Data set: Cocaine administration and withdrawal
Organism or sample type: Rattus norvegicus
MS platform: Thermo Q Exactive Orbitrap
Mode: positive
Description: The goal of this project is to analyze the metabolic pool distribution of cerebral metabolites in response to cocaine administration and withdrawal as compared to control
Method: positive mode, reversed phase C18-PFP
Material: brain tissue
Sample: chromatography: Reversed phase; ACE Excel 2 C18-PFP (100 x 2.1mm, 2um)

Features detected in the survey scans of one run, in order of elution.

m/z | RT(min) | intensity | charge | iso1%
808.2 | 3.98 | 3.4e4 | - | -
220.1 | 3.99 | 1.5e5 | - | -
844.0 | 3.99 | 8.5e4 | - | -
203.1 | 3.99 | 6.7e4 | - | -
164.1 | 3.99 | 6.1e4 | - | -
97.9 | 3.99 | 3.9e4 | - | -
225.2 | 3.99 | 3.9e4 | - | -
902.6 | 3.99 | 3.5e4 | - | -
762.9 | 3.99 | 3.4e4 | - | -
830.7 | 4.00 | 3.2e4 | 1 | 72
548.3 | 4.01 | 5.5e4 | - | -
885.7 | 4.01 | 4.0e4 | 1 | 51
538.2 | 4.01 | 3.3e4 | 1 | 44
546.9 | 4.01 | 7.3e4 | - | -
242.1 | 4.01 | 4.9e4 | - | -
862.2 | 4.01 | 4.6e4 | - | -
498.4 | 4.01 | 3.2e4 | 1 | 41
869.4 | 4.01 | 3.1e4 | - | -
298.2 | 4.03 | 4.6e4 | - | -
874.3 | 4.03 | 3.6e4 | - | -
786.4 | 4.04 | 6.5e4 | - | -
391.0 | 4.04 | 6.3e4 | - | -
374.3 | 4.04 | 4.8e4 | 1 | 38
785.6 | 4.04 | 3.7e4 | - | -
570.4 | 4.04 | 3.6e4 | - | -
995.8 | 4.04 | 3.1e4 | - | -
781.2 | 4.04 | 3.1e4 | - | -
578.1 | 4.05 | 1.3e5 | - | -
773.8 | 4.05 | 1.1e5 | 1 | 73
775.5 | 4.05 | 8.5e4 | 1 | 56
569.0 | 4.05 | 7.7e4 | - | -
788.9 | 4.05 | 6.8e4 | 1 | 66
570.2 | 4.05 | 5.1e4 | - | -
428.4 | 4.05 | 4.8e4 | 1 | 39
95.3 | 4.05 | 4.3e4 | - | -
782.6 | 4.05 | 4.0e4 | - | -
246.2 | 4.05 | 3.6e4 | - | -
889.0 | 4.05 | 3.5e4 | - | -
206.9 | 4.05 | 5.3e4 | - | -
391.5 | 4.05 | 3.5e4 | - | -
960.5 | 4.05 | 3.4e4 | 1 | 88
972.2 | 4.05 | 3.4e4 | - | -
897.2 | 4.05 | 3.1e4 | - | -
951.8 | 4.06 | 7.2e4 | - | -
334.2 | 4.06 | 4.1e4 | - | -
957.8 | 4.07 | 9.6e4 | 1 | 37
957.1 | 4.07 | 6.7e4 | - | -
952.4 | 4.07 | 6.4e4 | - | -
936.7 | 4.07 | 4.8e4 | - | -
933.9 | 4.07 | 3.7e4 | - | -
970.7 | 4.07 | 3.1e4 | 1 | 67
405.7 | 4.08 | 1.3e5 | - | -
206.4 | 4.08 | 5.1e4 | - | -
340.3 | 4.08 | 3.2e4 | - | -
592.4 | 4.08 | 3.1e4 | - | -
764.4 | 4.08 | 4.2e4 | - | -
916.8 | 4.09 | 6.4e4 | 1 | 59
807.4 | 4.09 | 5.1e4 | 1 | 51
840.2 | 4.09 | 3.5e4 | 1 | 62
815.8 | 4.10 | 7.6e4 | 1 | 46
975.1 | 4.10 | 5.7e4 | - | -
363.1 | 4.10 | 3.6e4 | - | -
129.2 | 4.11 | 7.2e4 | - | -
907.3 | 4.11 | 5.7e4 | - | -
969.6 | 4.11 | 4.3e4 | - | -
420.5 | 4.11 | 1.3e5 | - | -
161.1 | 4.11 | 9.2e4 | - | -
612.9 | 4.11 | 5.2e4 | - | -
300.2 | 4.11 | 3.8e4 | - | -
95.8 | 4.12 | 1.3e5 | - | -
302.1 | 4.12 | 5.0e4 | - | -
170.2 | 4.12 | 4.7e4 | - | -
156.1 | 4.12 | 4.0e4 | - | -
213.1 | 4.13 | 1.4e5 | - | -
211.3 | 4.13 | 1.2e5 | - | -
194.2 | 4.13 | 6.8e4 | - | -
849.4 | 4.13 | 4.4e4 | - | -
862.9 | 4.13 | 4.4e4 | - | -
861.8 | 4.13 | 4.2e4 | - | -
889.6 | 4.13 | 3.9e4 | - | -
818.1 | 4.13 | 3.6e4 | 1 | 65
870.9 | 4.13 | 3.5e4 | - | -
304.0 | 4.13 | 3.5e4 | - | -
867.2 | 4.13 | 3.3e4 | - | -
929.2 | 4.14 | 6.4e4 | - | -
436.4 | 4.14 | 4.7e4 | - | -
326.1 | 4.14 | 4.5e4 | - | -
835.5 | 4.14 | 3.7e4 | - | -
859.1 | 4.14 | 3.6e4 | - | -
360.3 | 4.14 | 3.6e4 | - | -
858.2 | 4.14 | 3.5e4 | - | -
646.2 | 4.14 | 3.0e4 | - | -
841.5 | 4.15 | 1.2e5 | 1 | 23
845.7 | 4.15 | 1.0e5 | - | -
927.0 | 4.15 | 9.6e4 | - | -
930.0 | 4.15 | 7.9e4 | - | -
989.4 | 4.15 | 6.7e4 | - | -
913.4 | 4.15 | 6.3e4 | - | -
983.8 | 4.15 | 4.7e4 | - | -
928.8 | 4.15 | 4.6e4 | - | -
745.2 | 4.15 | 4.2e4 | - | -
228.1 | 4.15 | 4.0e4 | - | -
888.0 | 4.15 | 3.9e4 | - | -
993.7 | 4.15 | 3.6e4 | - | -
939.3 | 4.15 | 3.4e4 | - | -
330.0 | 4.15 | 3.2e4 | - | -
935.8 | 4.15 | 3.1e4 | - | -
319.3 | 4.15 | 3.1e4 | - | -
813.2 | 4.16 | 1.2e5 | - | -
914.2 | 4.16 | 9.8e4 | - | -
981.1 | 4.16 | 9.6e4 | 1 | 82
915.6 | 4.16 | 9.6e4 | - | -
927.4 | 4.16 | 7.5e4 | - | -
994.8 | 4.16 | 6.2e4 | - | -
955.8 | 4.16 | 5.9e4 | - | -
956.5 | 4.16 | 5.0e4 | - | -
923.1 | 4.16 | 5.0e4 | - | -
888.5 | 4.16 | 5.0e4 | - | -
813.8 | 4.16 | 4.9e4 | - | -
818.5 | 4.16 | 4.8e4 | - | -
997.8 | 4.16 | 4.3e4 | - | -
895.8 | 4.16 | 3.6e4 | - | -
778.4 | 4.16 | 3.4e4 | - | -
851.1 | 4.16 | 3.1e4 | - | -
750.8 | 4.16 | 3.1e4 | - | -
926.5 | 4.16 | 3.0e4 | - | -
988.9 | 4.16 | 7.6e4 | - | -
914.6 | 4.16 | 7.1e4 | - | -
894.5 | 4.16 | 7.0e4 | 1 | 91
925.9 | 4.16 | 4.5e4 | - | -
826.3 | 4.16 | 4.4e4 | - | -
921.0 | 4.16 | 3.8e4 | 1 | 81
875.6 | 4.16 | 3.2e4 | - | -
665.4 | 4.17 | 1.3e5 | 1 | 31
450.3 | 4.17 | 9.1e4 | 1 | 49
444.0 | 4.17 | 6.9e4 | - | -
445.1 | 4.17 | 4.8e4 | - | -
942.6 | 4.17 | 4.7e4 | - | -
251.2 | 4.17 | 3.4e4 | - | -
962.4 | 4.17 | 3.2e4 | - | -
923.6 | 4.17 | 3.1e4 | - | -
887.2 | 4.17 | 3.1e4 | - | -
735.4 | 4.18 | 8.1e4 | - | -
829.5 | 4.18 | 3.9e4 | - | -
903.9 | 4.18 | 3.4e4 | 1 | 47
657.0 | 4.18 | 3.3e4 | - | -
426.3 | 4.18 | 1.5e5 | 1 | 28
346.3 | 4.18 | 5.6e4 | - | -
730.2 | 4.18 | 3.5e4 | - | -
868.0 | 4.18 | 3.4e4 | - | -
963.7 | 4.18 | 3.3e4 | - | -
962.8 | 4.18 | 3.3e4 | - | -
466.1 | 4.19 | 4.9e4 | - | -
833.9 | 4.19 | 3.4e4 | - | -
315.1 | 4.19 | 3.4e4 | - | -
299.3 | 4.19 | 3.3e4 | - | -
316.2 | 4.19 | 3.2e4 | - | -
687.5 | 4.20 | 8.3e4 | - | -
996.2 | 4.20 | 5.6e4 | - | -
947.2 | 4.20 | 4.6e4 | - | -
214.1 | 4.20 | 3.8e4 | - | -
679.0 | 4.20 | 3.5e4 | - | -
447.2 | 4.20 | 3.4e4 | - | -
458.7 | 4.21 | 4.7e4 | - | -
459.6 | 4.21 | 4.1e4 | - | -
911.7 | 4.21 | 3.6e4 | - | -
850.7 | 4.21 | 3.6e4 | - | -
883.5 | 4.21 | 3.5e4 | - | -
971.8 | 4.21 | 3.4e4 | 1 | 87
891.4 | 4.21 | 3.3e4 | - | -
968.6 | 4.21 | 3.3e4 | - | -
892.5 | 4.21 | 3.2e4 | - | -
813.3 | 4.21 | 9.5e4 | - | -
820.7 | 4.21 | 7.3e4 | - | -
224.2 | 4.21 | 5.0e4 | - | -
837.2 | 4.21 | 4.5e4 | 1 | 60
826.2 | 4.21 | 3.8e4 | - | -
884.3 | 4.21 | 3.5e4 | - | -
874.0 | 4.21 | 3.4e4 | - | -
952.6 | 4.21 | 3.4e4 | - | -
813.7 | 4.22 | 1.4e5 | - | -
827.9 | 4.22 | 7.7e4 | 1 | 55
995.7 | 4.22 | 4.9e4 | - | -
969.1 | 4.22 | 4.3e4 | - | -
834.5 | 4.22 | 4.2e4 | - | -
928.6 | 4.22 | 4.0e4 | - | -
885.3 | 4.22 | 3.8e4 | 1 | 86
942.9 | 4.22 | 3.7e4 | 1 | 57
876.8 | 4.22 | 3.4e4 | - | -
864.7 | 4.23 | 1.1e5 | - | -
709.5 | 4.23 | 8.5e4 | 1 | 56
814.2 | 4.23 | 8.0e4 | - | -
473.4 | 4.23 | 6.0e4 | 1 | 50
480.9 | 4.23 | 6.0e4 | - | -
941.2 | 4.23 | 5.6e4 | - | -
847.6 | 4.23 | 5.5e4 | - | -
474.2 | 4.23 | 5.1e4 | - | -
824.6 | 4.23 | 5.1e4 | 1 | 75
878.3 | 4.23 | 4.4e4 | 1 | 56
858.0 | 4.23 | 3.6e4 | 1 | 42
467.5 | 4.23 | 3.3e4 | - | -
462.0 | 4.23 | 3.2e4 | - | -
958.2 | 4.23 | 3.1e4 | 1 | 97
882.7 | 4.23 | 6.4e4 | - | -
287.2 | 4.23 | 5.9e4 | - | -
885.8 | 4.23 | 4.2e4 | - | -
955.5 | 4.23 | 4.0e4 | 1 | 49
784.4 | 4.23 | 3.5e4 | 1 | 80
822.5 | 4.23 | 3.5e4 | - | -
852.9 | 4.23 | 3.2e4 | - | -
285.2 | 4.23 | 3.2e4 | - | -
512.4 | 4.23 | 3.0e4 | - | -
938.7 | 4.24 | 1.3e5 | 1 | 91
937.5 | 4.24 | 8.3e4 | - | -
286.3 | 4.24 | 7.5e4 | - | -
864.1 | 4.24 | 6.2e4 | - | -
953.0 | 4.24 | 5.9e4 | - | -
945.9 | 4.24 | 5.2e4 | - | -
789.6 | 4.24 | 5.0e4 | - | -
945.4 | 4.24 | 4.2e4 | - | -
948.4 | 4.24 | 3.2e4 | 1 | 85
938.0 | 4.25 | 1.1e5 | - | -
950.0 | 4.25 | 6.3e4 | 1 | 58
330.2 | 4.25 | 4.9e4 | - | -
476.7 | 4.25 | 4.7e4 | 1 | 26
940.4 | 4.25 | 4.5e4 | - | -
961.5 | 4.25 | 3.1e4 | - | -
364.5 | 4.25 | 3.1e4 | - | -
965.4 | 4.25 | 3.1e4 | - | -
294.3 | 4.25 | 8.4e4 | - | -
846.1 | 4.25 | 7.7e4 | 1 | 55
953.4 | 4.25 | 7.3e4 | 1 | 40
488.9 | 4.25 | 6.0e4 | 1 | 26
732.1 | 4.25 | 5.7e4 | 1 | 30
391.0 | 4.25 | 4.5e4 | - | -
482.5 | 4.25 | 4.3e4 | 1 | 44
962.0 | 4.25 | 3.8e4 | - | -
840.2 | 4.25 | 3.3e4 | - | -
495.4 | 4.25 | 3.2e4 | - | -
731.2 | 4.26 | 4.4e4 | - | -
503.6 | 4.27 | 5.9e4 | 1 | 29
753.5 | 4.27 | 5.0e4 | - | -
190.1 | 4.27 | 3.1e4 | - | -
914.3 | 4.28 | 1.3e5 | - | -
497.2 | 4.28 | 8.3e4 | - | -
502.8 | 4.28 | 7.1e4 | - | -
510.1 | 4.28 | 6.1e4 | 1 | 37
491.1 | 4.28 | 4.7e4 | - | -
754.2 | 4.28 | 4.6e4 | 1 | 22
977.2 | 4.28 | 7.3e4 | - | -
913.7 | 4.29 | 7.8e4 | - | -
511.7 | 4.29 | 6.1e4 | - | -
517.6 | 4.29 | 5.8e4 | - | -
368.3 | 4.29 | 4.8e4 | - | -
776.1 | 4.29 | 4.4e4 | - | -
507.8 | 4.29 | 3.6e4 | - | -
891.1 | 4.30 | 6.7e4 | 1 | 52
980.3 | 4.30 | 5.7e4 | - | -
518.4 | 4.30 | 5.3e4 | 1 | 24
983.7 | 4.30 | 4.6e4 | - | -
989.8 | 4.30 | 4.5e4 | - | -
888.9 | 4.30 | 3.9e4 | - | -
517.1 | 4.30 | 3.6e4 | - | -
505.9 | 4.30 | 3.4e4 | - | -
974.6 | 4.31 | 7.2e4 | - | -
987.2 | 4.31 | 6.2e4 | 1 | 88
986.2 | 4.31 | 4.7e4 | - | -
985.4 | 4.31 | 4.6e4 | - | -
993.0 | 4.31 | 4.3e4 | 1 | 84
968.6 | 4.31 | 4.2e4 | - | -
997.1 | 4.31 | 3.4e4 | - | -
976.6 | 4.31 | 8.8e4 | - | -
539.5 | 4.31 | 6.3e4 | - | -
797.5 | 4.31 | 5.1e4 | - | -
965.8 | 4.31 | 4.9e4 | - | -
992.4 | 4.31 | 4.8e4 | 1 | 62
324.1 | 4.31 | 4.0e4 | - | -
996.3 | 4.31 | 3.5e4 | 1 | 69
526.3 | 4.31 | 3.5e4 | 1 | 46
981.8 | 4.31 | 3.2e4 | 1 | 93
966.2 | 4.32 | 9.7e4 | - | -
307.2 | 4.32 | 9.0e4 | 1 | 27
532.2 | 4.32 | 6.5e4 | - | -
533.1 | 4.32 | 3.9e4 | - | -
178.0 | 4.33 | 9.2e4 | - | -
541.4 | 4.33 | 3.4e4 | 1 | 57
546.8 | 4.34 | 8.7e4 | - | -
535.4 | 4.34 | 5.8e4 | 1 | 39
554.2 | 4.34 | 5.5e4 | - | -
394.3 | 4.34 | 4.0e4 | - | -
819.5 | 4.34 | 3.3e4 | - | -
555.3 | 4.36 | 3.5e4 | - | -
967.6 | 4.36 | 3.1e4 | - | -
204.3 | 4.36 | 9.5e4 | - | -
380.3 | 4.36 | 6.6e4 | 1 | 38
561.5 | 4.36 | 6.6e4 | - | -
562.4 | 4.36 | 4.7e4 | - | -
555.9 | 4.36 | 4.3e4 | 1 | 36
841.7 | 4.36 | 4.2e4 | - | -
957.7 | 4.36 | 4.1e4 | - | -
954.7 | 4.36 | 3.6e4 | - | -
938.4 | 4.36 | 3.2e4 | - | -
864.0 | 4.38 | 3.9e4 | - | -
117.2 | 4.38 | 3.6e4 | - | -
440.8 | 4.38 | 3.3e4 | - | -
329.3 | 4.38 | 3.3e4 | - | -
576.1 | 4.38 | 7.7e4 | - | -
577.0 | 4.38 | 6.0e4 | - | -
570.2 | 4.38 | 4.0e4 | - | -
616.2 | 4.38 | 3.6e4 | - | -
452.0 | 4.40 | 9.7e4 | 1 | 37
591.0 | 4.40 | 8.1e4 | 1 | 55
231.1 | 4.40 | 5.2e4 | - | -
598.2 | 4.40 | 3.7e4 | - | -
885.5 | 4.40 | 3.5e4 | - | -
214.2 | 4.40 | 3.4e4 | - | -
987.5 | 4.40 | 1.5e5 | - | -
242.0 | 4.40 | 8.8e4 | - | -
989.8 | 4.40 | 8.6e4 | - | -
995.2 | 4.40 | 6.5e4 | 1 | 59
452.5 | 4.40 | 5.8e4 | - | -
923.3 | 4.40 | 5.6e4 | 1 | 45
997.5 | 4.40 | 5.5e4 | - | -
935.1 | 4.40 | 4.9e4 | 1 | 77
585.2 | 4.40 | 4.5e4 | - | -
590.7 | 4.40 | 4.5e4 | - | -
737.3 | 4.40 | 3.4e4 | - | -
611.3 | 4.41 | 1.5e5 | - | -
909.0 | 4.41 | 1.4e5 | 1 | 53
914.5 | 4.41 | 1.2e5 | 1 | 58
462.9 | 4.41 | 9.4e4 | 1 | 24
928.3 | 4.41 | 5.9e4 | - | -
994.4 | 4.41 | 5.6e4 | - | -
927.1 | 4.41 | 5.5e4 | - | -
605.4 | 4.41 | 4.8e4 | - | -
860.1 | 4.41 | 4.7e4 | - | -
330.1 | 4.41 | 4.6e4 | - | -
933.3 | 4.41 | 4.6e4 | - | -
934.5 | 4.41 | 4.4e4 | 1 | 76
827.5 | 4.41 | 4.2e4 | - | -
937.6 | 4.41 | 3.8e4 | - | -
964.3 | 4.41 | 3.4e4 | 1 | 95
939.2 | 4.41 | 3.2e4 | 1 | 85
347.3 | 4.41 | 3.1e4 | - | -
997.0 | 4.42 | 8.7e4 | - | -
930.1 | 4.42 | 8.2e4 | - | -
612.9 | 4.42 | 6.0e4 | - | -
929.0 | 4.42 | 5.9e4 | - | -
991.6 | 4.42 | 5.9e4 | 1 | 71
927.8 | 4.42 | 4.9e4 | - | -
827.2 | 4.42 | 4.4e4 | - | -
931.4 | 4.42 | 4.3e4 | 1 | 74
464.5 | 4.42 | 4.2e4 | - | -
458.6 | 4.42 | 4.1e4 | 1 | 32
770.8 | 4.42 | 3.6e4 | - | -
614.4 | 4.43 | 4.9e4 | - | -
95.3 | 4.43 | 3.3e4 | - | -
626.0 | 4.43 | 1.5e5 | - | -
475.3 | 4.43 | 5.4e4 | - | -
627.5 | 4.43 | 4.2e4 | - | -
469.9 | 4.43 | 4.0e4 | - | -
176.1 | 4.43 | 3.8e4 | - | -
456.5 | 4.43 | 3.3e4 | 1 | 31
640.9 | 4.44 | 7.5e4 | - | -
220.1 | 4.44 | 5.5e4 | - | -
634.9 | 4.44 | 4.3e4 | - | -
635.9 | 4.44 | 4.2e4 | - | -
621.6 | 4.44 | 3.5e4 | - | -
486.3 | 4.45 | 1.4e5 | 1 | 43
485.0 | 4.45 | 1.4e5 | - | -
640.6 | 4.45 | 1.2e5 | - | -
984.0 | 4.45 | 6.7e4 | - | -
480.9 | 4.45 | 4.7e4 | - | -
472.3 | 4.45 | 4.4e4 | 1 | 36
476.4 | 4.45 | 4.3e4 | - | -
230.2 | 4.45 | 3.9e4 | - | -
629.2 | 4.45 | 3.9e4 | - | -
208.5 | 4.45 | 3.6e4 | - | -
192.1 | 4.45 | 3.6e4 | - | -
977.2 | 4.46 | 9.4e4 | 1 | 33
976.4 | 4.46 | 8.9e4 | - | -
971.0 | 4.46 | 8.9e4 | - | -
115.2 | 4.46 | 3.3e4 | - | -
649.5 | 4.46 | 4.8e4 | 1 | 64
643.8 | 4.46 | 4.5e4 | - | -
478.9 | 4.46 | 3.8e4 | - | -
971.6 | 4.46 | 3.4e4 | - | -
655.2 | 4.47 | 1.2e5 | 1 | 23
491.7 | 4.47 | 6.7e4 | - | -
836.9 | 4.47 | 3.9e4 | - | -
910.1 | 4.47 | 3.8e4 | - | -
507.0 | 4.48 | 1.4e5 | 1 | 17
669.9 | 4.48 | 9.7e4 | - | -
951.8 | 4.48 | 8.8e4 | 1 | 69
664.2 | 4.48 | 4.6e4 | 1 | 45
506.1 | 4.48 | 3.4e4 | - | -
966.7 | 4.48 | 3.2e4 | - | -
490.1 | 4.48 | 3.1e4 | - | -
952.1 | 4.48 | 7.9e4 | - | -
290.1 | 4.48 | 6.5e4 | 1 | 33
